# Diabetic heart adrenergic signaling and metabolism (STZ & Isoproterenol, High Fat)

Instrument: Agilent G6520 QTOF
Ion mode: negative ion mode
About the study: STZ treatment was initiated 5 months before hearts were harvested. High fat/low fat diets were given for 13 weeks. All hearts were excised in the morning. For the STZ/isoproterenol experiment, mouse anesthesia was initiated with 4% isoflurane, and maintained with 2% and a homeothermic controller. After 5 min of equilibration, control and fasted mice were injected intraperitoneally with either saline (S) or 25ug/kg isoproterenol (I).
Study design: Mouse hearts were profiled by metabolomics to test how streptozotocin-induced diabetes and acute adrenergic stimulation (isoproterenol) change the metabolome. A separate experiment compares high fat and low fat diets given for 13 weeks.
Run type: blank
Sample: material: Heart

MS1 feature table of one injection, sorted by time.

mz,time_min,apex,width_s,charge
380.978,28.28,8.2e2,21,-
602.237,28.28,7.2e2,27,-
311.913,28.28,7.0e2,6,-
553.196,28.28,6.6e2,32,-
473.281,28.28,5.4e2,15,-
247.052,28.30,9.7e2,12,-
156.947,28.30,8.1e2,37,-
589.171,28.30,5.8e2,33,-
333.268,28.32,7.8e2,28,-
432.260,28.32,7.5e2,24,-
393.293,28.32,6.8e2,13,-
682.158,28.32,5.8e2,17,-
996.015,28.32,5.6e2,5,-
416.266,28.32,5.6e2,50,-
241.217,28.35,7.2e2,26,-
230.988,28.35,5.3e2,10,-
679.159,28.37,9.7e2,35,-
275.105,28.37,8.1e2,5,-
332.859,28.37,6.1e2,34,-
443.241,28.37,5.9e2,8,-
156.950,28.38,6.6e2,11,-
463.146,28.38,5.6e2,11,-
639.209,28.40,1.1e3,29,-
157.123,28.40,5.8e2,33,-
330.913,28.42,9.2e2,10,-
337.899,28.42,8.2e2,43,-
233.044,28.43,9.3e2,17,-
681.157,28.45,1.2e3,36,1
274.880,28.45,6.6e2,7,-
380.906,28.45,6.2e2,25,-
248.976,28.48,1.2e3,11,-
325.025,28.48,8.8e2,33,-
333.271,28.50,7.7e2,5,-
432.265,28.50,6.9e2,17,-
996.007,28.50,6.3e2,33,-
176.897,28.51,7.0e2,8,-
313.254,28.51,6.3e2,29,-
680.159,28.51,5.6e2,35,-
481.251,28.53,6.8e2,5,-
287.913,28.53,5.8e2,46,-
339.202,28.53,5.4e2,16,-
396.864,28.55,1.2e3,70,-
393.286,28.56,6.4e2,9,-
445.233,28.56,6.2e2,14,-
661.201,28.56,6.1e2,20,-
350.862,28.56,5.5e2,27,-
247.047,28.58,9.4e2,15,-
274.881,28.58,6.8e2,20,-
711.946,28.58,6.4e2,7,-
479.282,28.58,5.7e2,5,-
174.059,28.60,9.0e2,73,-
232.996,28.60,8.9e2,7,-
480.971,28.60,6.4e2,31,-
889.964,28.60,5.8e2,6,-
469.943,28.60,5.5e2,29,-
330.920,28.61,1.0e3,48,-
442.135,28.61,6.7e2,85,-
701.511,28.63,1.1e3,54,1
447.272,28.63,7.3e2,31,-
369.245,28.63,5.8e2,8,-
275.109,28.65,8.6e2,8,-
285.097,28.65,7.9e2,13,-
311.170,28.65,7.1e2,22,-
176.900,28.66,9.5e2,38,-
433.298,28.66,8.1e2,15,-
195.908,28.66,7.8e2,53,-
380.974,28.66,7.4e2,16,-
487.284,28.66,6.1e2,36,-
330.976,28.68,7.2e2,10,-
171.138,28.68,6.4e2,15,-
390.308,28.73,9.2e2,13,-
177.043,28.75,7.3e2,21,-
963.510,28.75,7.2e2,15,-
302.929,28.75,6.5e2,15,-
156.946,28.75,6.1e2,23,-
318.148,28.75,5.7e2,19,-
293.177,28.76,7.2e2,12,-
789.991,28.76,6.6e2,104,-
829.292,28.76,6.4e2,7,-
660.203,28.78,8.3e2,89,-
276.932,28.78,6.8e2,14,-
392.288,28.80,8.5e2,8,-
281.247,28.80,6.4e2,33,-
157.123,28.80,6.2e2,29,-
358.881,28.80,6.0e2,27,-
335.903,28.81,7.8e2,43,-
407.162,28.81,5.8e2,15,-
695.175,28.83,7.0e2,42,-
337.898,28.83,6.6e2,32,-
280.985,28.83,6.4e2,19,-
726.518,28.83,6.4e2,15,-
156.950,28.83,5.4e2,29,-
197.958,28.85,6.1e2,22,-
171.140,28.86,6.5e2,8,-
289.059,28.90,1.2e3,34,-
241.218,28.90,8.1e2,54,-
830.281,28.90,5.3e2,4,-
338.896,28.93,5.5e2,36,-
433.291,28.95,7.5e2,18,-
380.903,28.96,6.6e2,23,-
